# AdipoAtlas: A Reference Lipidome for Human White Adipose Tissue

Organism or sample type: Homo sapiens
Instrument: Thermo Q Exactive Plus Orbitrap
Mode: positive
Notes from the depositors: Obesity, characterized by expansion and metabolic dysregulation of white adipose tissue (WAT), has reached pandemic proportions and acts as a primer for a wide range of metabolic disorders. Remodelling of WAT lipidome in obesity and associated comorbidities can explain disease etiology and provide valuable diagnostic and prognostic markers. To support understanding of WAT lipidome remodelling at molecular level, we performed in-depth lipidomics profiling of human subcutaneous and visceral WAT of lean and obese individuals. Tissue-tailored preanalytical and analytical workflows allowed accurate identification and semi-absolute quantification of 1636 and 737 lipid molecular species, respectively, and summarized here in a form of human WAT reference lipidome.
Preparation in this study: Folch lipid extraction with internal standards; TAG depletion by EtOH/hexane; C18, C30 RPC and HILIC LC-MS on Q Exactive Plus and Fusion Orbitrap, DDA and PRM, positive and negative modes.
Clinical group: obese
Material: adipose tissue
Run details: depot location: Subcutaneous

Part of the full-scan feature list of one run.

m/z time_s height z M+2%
426.270 102 2.2e5 - -
315.615 102 2.2e5 - -
492.847 102 8.4e5 2 -
204.994 103 3.8e5 - -
470.852 103 2.8e5 - -
158.973 103 2.3e6 1 -
780.539 103 5.6e5 - -
227.104 103 2.0e5 - -
169.086 104 1.6e6 - -
527.403 104 9.6e5 2 -
167.049 104 3.7e5 - -
816.568 104 3.5e5 2 -
493.293 104 3.2e5 - -
229.107 104 2.9e5 - -
830.582 104 2.0e5 - -
163.098 104 2.1e6 - -
534.357 104 1.8e6 - -
171.102 104 6.9e5 - -
499.335 104 4.7e5 2 -
165.077 104 4.3e5 - -
492.346 105 1.6e6 - -
521.349 105 7.4e5 - -
418.265 105 4.1e5 - -
513.889 105 3.8e5 2 -
315.964 105 2.4e5 - -
180.978 105 2.0e5 - -
340.197 106 1.4e6 1 -
178.109 106 6.6e5 - -
209.078 106 4.5e5 - -
180.124 106 4.3e5 - -
244.227 106 3.9e5 - -
431.295 106 3.1e5 - -
167.093 106 3.1e5 - -
200.042 106 2.9e5 - -
166.073 106 2.3e5 - -
329.549 106 2.1e5 - -
217.050 106 9.8e5 - -
197.079 106 9.2e5 - -
153.091 106 5.8e5 - -
526.395 106 3.7e5 - -
449.327 106 2.6e5 - -
157.086 107 2.2e6 1 -
584.401 107 2.8e5 - -
336.902 107 2.6e5 - -
208.156 107 2.6e5 - -
563.699 107 2.5e5 - -
200.005 108 1.8e6 1 -
502.348 108 1.6e6 2 -
766.523 108 8.0e5 1 -
513.388 108 6.8e5 - -
391.321 108 5.8e5 1 -
165.091 108 5.2e5 - -
447.287 108 4.2e5 1 -
338.421 108 3.7e5 - -
151.075 108 3.5e5 - -
166.052 108 3.3e5 - -
839.637 108 2.8e5 - -
177.091 108 2.7e5 - -
441.092 108 2.6e5 - -
307.227 108 2.5e5 - -
179.107 108 2.4e5 - -
694.598 108 2.3e5 - -
528.876 108 2.2e5 - -
321.243 108 2.2e5 - -
279.196 108 2.2e5 - -
696.614 108 2.0e5 - -
340.260 109 2.7e6 - -
165.051 109 2.6e6 1 -
431.313 109 2.2e6 1 -
365.106 109 1.9e6 - -
454.389 109 1.4e6 1 -
565.283 109 1.1e6 1 -
788.537 109 8.9e5 2 -
834.682 109 8.8e5 1 17
478.312 109 6.5e5 1 -
802.552 109 6.2e5 2 -
648.380 109 5.1e5 1 -
336.568 109 4.5e5 - -
708.614 109 4.3e5 1 -
521.850 109 3.7e5 - -
423.026 109 3.6e5 - -
490.286 109 3.6e5 - -
467.385 109 3.4e5 1 -
422.775 109 3.4e5 2 -
320.958 109 3.4e5 - -
185.059 109 3.3e5 - -
338.622 109 3.2e5 - -
184.062 109 3.2e5 - -
1135.791 109 2.9e5 - -
581.258 109 2.9e5 - -
488.305 109 2.6e5 - -
426.358 109 2.5e5 - -
492.866 109 2.4e5 - -
528.406 109 2.4e5 - -
200.023 109 2.3e5 - -
217.107 109 2.3e5 - -
202.109 109 2.2e5 - -
817.571 109 2.1e5 - -
526.897 109 2.1e5 - -
307.102 109 2.0e5 - -
485.356 109 1.1e6 2 -
781.542 109 2.8e5 - -
563.364 109 2.8e5 - -
381.079 109 2.7e5 - -
163.969 109 2.6e5 - -
252.678 109 2.5e5 - -
326.116 109 2.5e5 - -
254.070 109 2.4e5 - -
359.371 109 2.2e5 - -
356.352 109 2.1e5 - -
407.316 110 6.9e5 1 -
185.117 110 4.4e5 - -
214.095 110 3.0e5 - -
163.060 110 3.3e5 - -
214.085 110 2.4e5 - -
499.372 110 2.3e5 - -
556.369 111 1.1e6 - -
492.364 111 4.8e5 - -
497.236 111 3.4e5 - -
259.081 111 2.8e5 - -
585.375 111 2.3e5 - -
325.113 111 1.9e6 - -
171.102 111 6.6e5 - -
358.368 111 6.0e5 - -
343.124 111 6.0e5 - -
180.087 111 5.9e5 - -
289.092 111 5.4e5 - -
570.385 111 4.8e5 1 -
420.332 111 3.7e5 - -
838.581 111 3.3e5 - -
459.280 111 2.3e5 - -
584.902 111 2.0e5 - -
185.117 112 5.2e5 - -
160.061 112 2.8e5 - -
162.969 112 7.6e5 - -
263.037 112 3.7e5 - -
366.109 112 2.9e5 - -
153.114 113 1.6e6 - -
151.098 113 1.4e6 - -
165.114 113 1.2e6 - -
192.125 113 6.3e5 - -
167.129 113 6.2e5 - -
468.972 113 4.5e5 3 -
179.129 113 4.1e5 - -
362.241 113 3.8e5 - -
1108.772 113 3.5e5 1 -
233.151 113 2.6e5 - -
175.098 113 2.1e5 - -
481.262 113 1.1e6 1 -
330.337 113 6.8e5 1 -
245.027 113 4.4e5 - -
328.321 114 8.4e5 1 -
556.871 114 7.2e5 - -
549.918 114 5.8e5 - -
201.997 114 5.5e5 - -
528.375 114 4.3e5 - -
839.083 114 3.3e5 - -
281.786 114 3.0e5 - -
403.284 114 2.6e5 - -
385.317 114 2.3e5 - -
290.297 114 2.0e5 - -
1106.756 114 2.0e5 - -
514.359 114 1.1e6 2 -
351.980 114 6.1e5 2 -
188.128 114 5.3e5 - -
352.231 114 5.0e5 - -
281.987 114 2.3e5 - -
478.348 114 2.1e5 - -
170.118 115 1.0e6 - -
214.095 115 3.5e5 - -
570.887 115 2.6e5 - -
151.098 115 2.0e6 - -
165.114 115 1.3e6 - -
192.124 115 9.4e5 - -
190.109 115 7.4e5 - -
392.301 115 7.1e5 1 -
341.263 115 5.1e5 - -
204.124 115 4.7e5 - -
231.135 115 3.2e5 - -
557.376 115 3.2e5 - -
179.978 115 2.6e5 - -
212.092 115 2.0e5 - -
549.416 116 1.0e6 1 -
172.133 116 3.3e5 - -
300.280 116 7.7e5 1 -
313.141 116 2.1e5 - -
314.305 117 9.1e5 1 -
235.119 117 6.9e5 - -
215.139 117 4.7e5 - -
1134.788 117 4.3e5 - -
548.408 117 2.6e5 2 -
211.206 117 2.3e5 - -
165.051 117 2.3e6 - -
524.361 117 1.2e6 2 -
300.297 117 8.9e5 - -
1024.679 117 6.5e5 1 -
302.305 117 6.1e5 - -
824.565 117 5.0e5 1 -
411.234 117 3.9e5 - -
462.291 117 3.5e5 - -
557.377 117 3.3e5 2 -
159.102 117 3.0e5 - -
300.304 117 2.9e5 - -
593.406 117 2.8e5 - -
323.473 117 2.6e5 - -
1136.801 117 2.6e5 - -
201.002 117 2.4e5 - -
205.048 117 2.0e5 - -
326.306 118 3.0e5 - -
322.272 118 5.6e5 - -
214.084 118 3.6e5 - -
286.265 118 3.4e5 - -
164.093 118 3.2e5 - -
311.194 118 2.0e5 - -
336.902 118 2.0e5 - -
298.274 119 2.6e6 1 11
264.232 119 6.5e5 - -
252.269 119 3.7e5 - -
281.436 119 2.7e5 - -
851.589 119 2.1e5 - -
507.369 120 6.5e5 2 -
516.248 120 2.8e5 - -
416.230 120 2.4e5 - -
281.186 121 3.6e5 - -
282.287 121 2.4e5 - -
238.253 121 2.3e5 - -
521.385 121 2.1e5 - -
289.293 121 1.9e6 - -
171.102 121 1.7e6 1 -
364.269 121 1.6e6 1 -
609.309 121 1.1e6 - -
284.259 121 7.6e5 1 16
515.244 121 7.2e5 - -
535.401 121 6.7e5 2 -
374.578 121 6.6e5 3 -
293.191 121 5.9e5 - -
301.286 121 5.3e5 - -
182.032 121 4.9e5 - -
369.225 121 4.6e5 - -
227.201 121 4.4e5 - -
347.243 121 4.4e5 - -
692.406 121 3.3e5 - -
561.364 121 2.9e5 2 -
282.271 121 2.7e5 - -
514.377 121 2.7e5 - -
202.175 121 2.6e5 - -
544.365 121 2.1e5 - -
576.323 121 2.1e5 - -
191.103 122 1.2e6 - -
211.094 122 3.4e5 - -
280.264 122 3.0e5 - -
308.256 122 2.8e5 - -
860.594 122 2.2e5 - -
202.185 122 3.5e5 - -
167.129 123 7.5e5 - -
175.098 123 3.3e5 - -
171.102 123 1.8e6 - -
286.284 123 3.7e5 - -
557.377 123 3.1e5 - -
185.081 123 2.3e5 - -
251.135 124 1.4e6 1 -
211.109 124 7.1e5 - -
177.114 124 4.8e5 - -
204.125 124 4.3e5 - -
534.312 124 4.1e5 - -
610.313 124 3.8e5 - -
155.047 124 2.9e5 - -
606.414 124 2.0e5 - -
300.281 124 7.6e5 - -
810.550 124 7.2e5 - -
272.259 124 5.9e5 - -
825.067 124 4.2e5 - -
230.102 124 3.8e5 - -
214.085 124 3.1e5 - -
200.165 124 2.0e5 - -
413.349 125 4.1e5 1 -
203.177 125 3.2e5 - -
203.091 125 2.3e5 - -
158.154 125 1.8e6 - -
606.360 125 6.5e5 - -
572.433 125 2.4e5 - -
192.125 126 9.4e5 - -
525.289 126 1.1e6 1 -
273.117 126 4.8e5 - -
541.262 126 3.3e5 1 -
811.051 127 5.6e5 - -
227.128 127 4.8e5 1 -
362.759 127 3.0e5 - -
399.333 127 2.6e5 - -
811.553 127 2.5e5 - -
203.186 127 2.2e5 - -
170.013 127 1.9e5 - -
543.863 127 4.7e5 - -
214.085 127 3.8e5 - -
188.023 127 2.7e5 - -
550.388 128 2.3e5 - -
227.125 128 5.5e5 - -
355.220 128 3.5e5 - -
592.398 128 2.7e5 2 -
861.096 128 2.2e5 - -
543.362 129 7.9e5 - -
244.227 129 2.7e5 - -
536.372 129 6.4e5 - -
229.050 129 3.2e5 - -
229.012 129 2.9e5 - -
570.422 129 2.9e5 2 -
571.429 130 9.0e5 2 -
168.113 130 3.6e5 - -
246.243 130 2.7e6 1 -
419.775 130 1.0e6 2 -
578.383 130 6.7e5 - -
199.097 130 4.8e5 - -
534.356 130 2.3e5 - -
217.015 130 2.0e5 - -
280.186 131 8.5e5 3 -
536.874 131 3.2e5 - -
214.084 131 3.3e5 - -
546.876 132 4.6e5 - -
211.039 132 3.4e5 - -
578.884 133 4.0e5 - -
557.915 133 3.5e5 - -
158.973 134 2.0e6 - -
546.375 134 8.5e5 1 -
156.102 134 2.0e5 - -
557.414 135 5.2e5 1 -
304.264 135 4.9e5 1 -
214.085 136 2.6e5 - -
192.125 136 7.6e5 - -
312.202 136 6.4e5 1 -
164.093 136 2.0e5 - -
310.377 138 3.4e5 3 -
372.451 138 3.0e5 - -
506.317 138 2.5e5 - -
465.062 138 2.0e5 2 -
310.544 138 2.0e5 - -
465.313 138 2.4e5 - -
372.652 138 2.2e5 - -
464.359 139 4.3e5 1 -
372.251 139 2.1e5 - -
579.391 140 4.9e5 - -
536.390 140 2.8e5 2 -
455.260 140 2.3e5 - -
202.107 140 6.0e5 - -
214.084 140 3.3e5 - -
327.172 141 2.1e5 - -
324.694 141 1.9e6 2 -
317.143 141 1.2e6 1 -
192.123 141 1.1e6 - -
407.316 141 3.7e5 1 -
335.154 141 2.5e5 2 -
614.411 141 2.3e5 2 -
649.384 142 2.6e6 - -
295.161 142 1.5e6 1 -
653.336 142 9.8e5 1 -
335.685 142 4.9e5 - -
560.328 142 3.9e5 1 -
316.181 142 3.6e5 - -
183.124 142 2.2e5 - -
235.129 142 9.8e5 1 -
177.114 142 6.0e5 - -
217.120 142 5.4e5 - -
167.093 142 5.1e5 - -
206.104 142 2.7e5 - -
214.095 143 2.6e5 - -
529.382 143 3.8e5 2 -
251.981 143 2.1e5 - -
569.315 144 1.3e6 1 -
593.442 144 1.1e6 2 -
555.364 144 5.2e5 - -
263.180 144 2.1e5 - -
278.186 144 2.6e6 2 -
832.563 144 5.2e5 - -
315.816 144 4.2e5 - -
558.385 144 4.1e5 2 -
293.143 144 2.2e5 - -
316.017 144 2.2e5 - -
196.097 144 2.0e5 - -
436.327 145 1.0e6 1 -
650.386 145 6.8e5 - -
585.289 145 4.2e5 1 -
846.578 145 3.6e5 1 -
566.378 145 2.9e5 - -
212.092 145 2.9e5 - -
592.435 145 2.3e5 2 -
183.102 145 1.7e6 1 -
568.388 145 9.2e5 2 -
579.427 145 8.5e5 2 -
377.233 145 7.1e5 - -
315.615 145 6.1e5 - -
394.267 145 4.9e5 2 -
441.282 145 4.8e5 - -
868.592 145 3.6e5 - -
551.396 145 3.3e5 - -
579.892 145 3.1e5 - -
615.419 145 2.9e5 2 -
241.105 145 2.7e5 - -
736.433 145 2.2e5 - -
882.607 145 2.2e5 1 -
556.369 146 2.9e5 2 -
165.091 146 2.5e5 - -
